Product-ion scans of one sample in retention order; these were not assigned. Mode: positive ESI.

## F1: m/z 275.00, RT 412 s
{"peaks": [[128.0562, 14], [173.9631, 81], [185.0603, 100], [200.8552, 17], [201.0623, 69], [215.0646, 36]]}

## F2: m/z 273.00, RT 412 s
{"peaks": [[69.0695, 7], [131.0841, 20], [144.0396, 21], [148.0722, 5], [164.9246, 6], [219.1390, 100], [255.0352, 42]]}

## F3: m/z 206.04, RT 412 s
{"peaks": [[130.0614, 100], [131.0743, 40], [134.9722, 46], [160.0913, 33]]}

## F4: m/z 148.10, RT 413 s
{"peaks": [[61.9260, 100]]}

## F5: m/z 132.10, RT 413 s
{"peaks": [[51.0268, 15], [55.9348, 28], [62.9279, 26], [62.9818, 5], [71.9291, 24], [72.9284, 6], [72.9360, 21], [73.9381, 20], [89.9419, 9], [90.0545, 17], [90.9026, 100], [90.9129, 20], [90.9387, 23]]}

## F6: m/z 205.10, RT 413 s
{"peaks": [[74.0037, 7], [91.0527, 35], [101.0565, 49], [101.0638, 41], [115.0536, 35], [116.0648, 35], [118.0624, 18], [128.0625, 28], [130.0598, 19], [130.9208, 19], [132.0834, 37], [132.9044, 28], [159.0874, 31], [187.0733, 100], [188.0748, 89], [190.0866, 34]]}

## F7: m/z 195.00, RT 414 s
{"peaks": [[55.0167, 10], [77.0365, 8], [79.0535, 12], [83.0486, 13], [121.0621, 5], [121.1012, 28], [129.0559, 100], [135.0927, 16], [149.0985, 50], [167.0759, 6], [177.0919, 27]]}

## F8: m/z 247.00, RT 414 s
{"peaks": [[72.0819, 19], [83.0467, 51], [85.0551, 14], [113.0488, 100], [120.0792, 100], [130.0638, 9], [171.0596, 20], [171.0864, 29], [172.0662, 59], [218.1910, 22]]}

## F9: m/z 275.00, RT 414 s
{"peaks": [[58.9913, 14], [86.0028, 23], [107.0409, 26], [121.0664, 17], [145.0338, 8], [149.0560, 100], [163.0383, 16], [213.0899, 37], [257.0808, 15]]}

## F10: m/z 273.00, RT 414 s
{"peaks": [[86.0997, 29], [155.9825, 39], [255.0314, 50], [255.0862, 100]]}

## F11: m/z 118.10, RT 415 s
{"peaks": [[55.9330, 22], [58.0641, 100], [59.0719, 24], [59.9312, 5], [65.0380, 7], [71.9279, 19], [72.9357, 59], [76.9292, 7], [89.9393, 5], [91.0540, 38], [98.9597, 5]]}

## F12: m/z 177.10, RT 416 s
{"peaks": [[55.9348, 49], [57.9340, 25], [59.0503, 44], [65.0370, 33], [72.9370, 70], [77.0403, 22], [91.0537, 8], [94.8991, 65], [117.9312, 49], [121.0247, 27], [129.0720, 42], [131.0843, 57], [135.9285, 29], [149.0199, 100], [159.0445, 31]]}

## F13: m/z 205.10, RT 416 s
{"peaks": [[62.9884, 32], [101.1127, 82], [105.0646, 63], [130.9203, 70], [132.0839, 94], [143.0887, 73], [145.1017, 25], [146.0605, 25], [149.0130, 75], [149.0216, 100], [171.9487, 54], [187.0906, 56]]}

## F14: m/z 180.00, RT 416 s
{"peaks": [[139.0017, 100]]}

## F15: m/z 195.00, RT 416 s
{"peaks": [[53.0380, 5], [77.0357, 17], [91.0530, 12], [93.0723, 12], [108.0846, 13], [117.0636, 7], [121.0340, 7], [134.0826, 15], [135.0911, 100], [136.1012, 41], [149.0690, 15], [149.0936, 39], [149.1067, 93], [150.1147, 12], [163.0715, 24], [177.0918, 38], [177.1046, 76]]}

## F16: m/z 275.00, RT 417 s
{"peaks": [[55.9344, 5], [103.0530, 19], [121.0630, 69], [127.0357, 49], [149.0584, 100], [165.0703, 16], [175.0555, 33], [200.8649, 26]]}

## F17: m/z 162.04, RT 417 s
{"peaks": [[70.0644, 15], [73.0274, 100], [116.0689, 24], [118.0692, 5]]}

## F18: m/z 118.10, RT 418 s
{"peaks": [[55.9341, 19], [58.0645, 100], [59.0733, 29], [59.9287, 9], [71.9314, 24], [72.9367, 67], [76.9321, 12], [89.9399, 16], [91.0561, 7]]}

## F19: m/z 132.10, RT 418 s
{"peaks": [[55.9358, 12], [56.9324, 13], [62.9300, 18], [71.9296, 22], [72.9380, 34], [73.9368, 34], [77.0389, 5], [86.0957, 5], [89.9376, 39], [90.9032, 100], [90.9401, 12], [113.9541, 16]]}

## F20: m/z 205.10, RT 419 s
{"peaks": [[114.9701, 15], [115.0511, 29], [149.0255, 100], [177.1113, 54], [190.0855, 38], [205.1027, 78]]}

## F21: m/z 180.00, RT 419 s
{"peaks": [[120.9502, 100]]}

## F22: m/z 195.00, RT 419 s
{"peaks": [[55.0161, 29], [79.0515, 53], [81.0297, 7], [108.0533, 37], [135.0884, 28], [149.0949, 39], [163.0790, 86], [167.1104, 61], [177.0925, 100]]}

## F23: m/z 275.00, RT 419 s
{"peaks": [[149.0673, 30], [153.0496, 10], [199.0018, 47], [229.0761, 63], [257.0461, 100], [257.1118, 53]]}

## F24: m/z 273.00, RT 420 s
{"peaks": [[79.0515, 7], [95.0483, 40], [107.0482, 26], [115.0511, 4], [121.0379, 4], [123.0429, 100], [133.9783, 9], [139.9863, 5], [151.0394, 25], [151.0515, 7], [152.9955, 7], [153.0148, 25], [155.0231, 12], [163.0143, 10], [164.0229, 8], [164.8782, 5], [167.0330, 13], [179.0311, 67], [181.0655, 30], [185.0516, 27], [185.0957, 5], [193.0199, 11], [195.0009, 16], [195.0737, 8], [199.0741, 23], [209.0112, 17], [211.0615, 37], [225.0539, 55], [227.0679, 67], [237.0491, 6], [255.0378, 35], [255.0642, 97]]}

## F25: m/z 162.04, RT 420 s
{"peaks": [[70.0649, 8], [73.0280, 100], [116.0692, 27], [144.0632, 9]]}

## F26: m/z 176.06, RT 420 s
{"peaks": [[118.0776, 100]]}

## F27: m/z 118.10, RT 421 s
{"peaks": [[55.9335, 27], [58.0645, 100], [59.0733, 30], [59.9304, 7], [71.9292, 27], [72.9362, 66], [76.9298, 13], [89.9389, 16]]}

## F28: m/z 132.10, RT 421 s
{"peaks": [[55.9350, 17], [62.9271, 12], [62.9321, 7], [71.9263, 25], [72.9363, 40], [73.9360, 37], [77.0372, 12], [89.9386, 16], [89.9462, 11], [90.9025, 100], [90.9385, 13], [103.9541, 17]]}

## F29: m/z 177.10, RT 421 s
{"peaks": [[55.9346, 40], [65.0392, 82], [72.9376, 35], [77.0369, 36], [85.0360, 37], [91.0523, 39], [94.8992, 100], [96.9609, 20], [115.0499, 58], [117.9312, 15], [121.0296, 97], [131.0903, 62], [135.9227, 47], [135.9329, 32], [141.0705, 64], [149.0167, 74], [149.0286, 92]]}

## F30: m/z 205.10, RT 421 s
{"peaks": [[95.0863, 51], [118.0632, 100], [130.0686, 90], [130.9215, 45], [132.0806, 60], [149.0190, 32]]}

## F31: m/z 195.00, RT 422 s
{"peaks": [[77.0359, 50], [121.0689, 31], [136.0485, 100], [149.0931, 35]]}

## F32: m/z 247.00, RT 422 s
{"peaks": [[130.0642, 100], [172.0737, 20]]}

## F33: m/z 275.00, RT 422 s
{"peaks": [[94.0417, 12], [121.0270, 7], [121.0596, 17], [128.0607, 14], [135.0457, 8], [138.0282, 5], [141.0674, 15], [149.0608, 5], [201.0450, 7], [239.0288, 5], [257.0426, 100]]}

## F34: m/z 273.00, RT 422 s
{"peaks": [[86.0969, 11], [107.0519, 36], [123.0426, 67], [160.9962, 7], [179.0350, 81], [183.0695, 16], [203.0384, 33], [211.0471, 100], [227.0670, 26]]}

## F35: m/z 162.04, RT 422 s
{"peaks": [[70.0673, 18], [73.0277, 100], [75.0266, 8], [116.0704, 37]]}

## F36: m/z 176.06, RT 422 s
{"peaks": [[55.9319, 100]]}

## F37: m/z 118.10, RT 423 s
{"peaks": [[55.9321, 7], [55.9385, 7], [58.0650, 100], [59.0716, 17], [59.9265, 5], [71.9286, 24], [72.9368, 88], [76.9337, 7], [89.9386, 16]]}

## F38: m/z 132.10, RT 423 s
{"peaks": [[55.9334, 23], [62.9290, 32], [71.9304, 15], [72.9254, 11], [72.9343, 35], [73.9374, 23], [86.0957, 22], [89.9394, 12], [90.9032, 100], [90.9389, 23]]}

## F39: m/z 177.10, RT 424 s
{"peaks": [[55.9331, 42], [72.9348, 36], [91.0532, 20], [93.0344, 10], [96.9641, 31], [117.9375, 6], [135.9332, 55], [149.0203, 100], [175.0864, 21]]}

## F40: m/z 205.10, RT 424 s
{"peaks": [[130.0668, 53], [130.9273, 100], [143.0711, 28], [159.0910, 15]]}

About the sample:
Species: Mus musculus
Acquired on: ABI Sciex 5600 TripleTOF
Run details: genotype: Ahr heterozygous (Ahr+/-); treatment: none (chow diet); material: serum
Dataset: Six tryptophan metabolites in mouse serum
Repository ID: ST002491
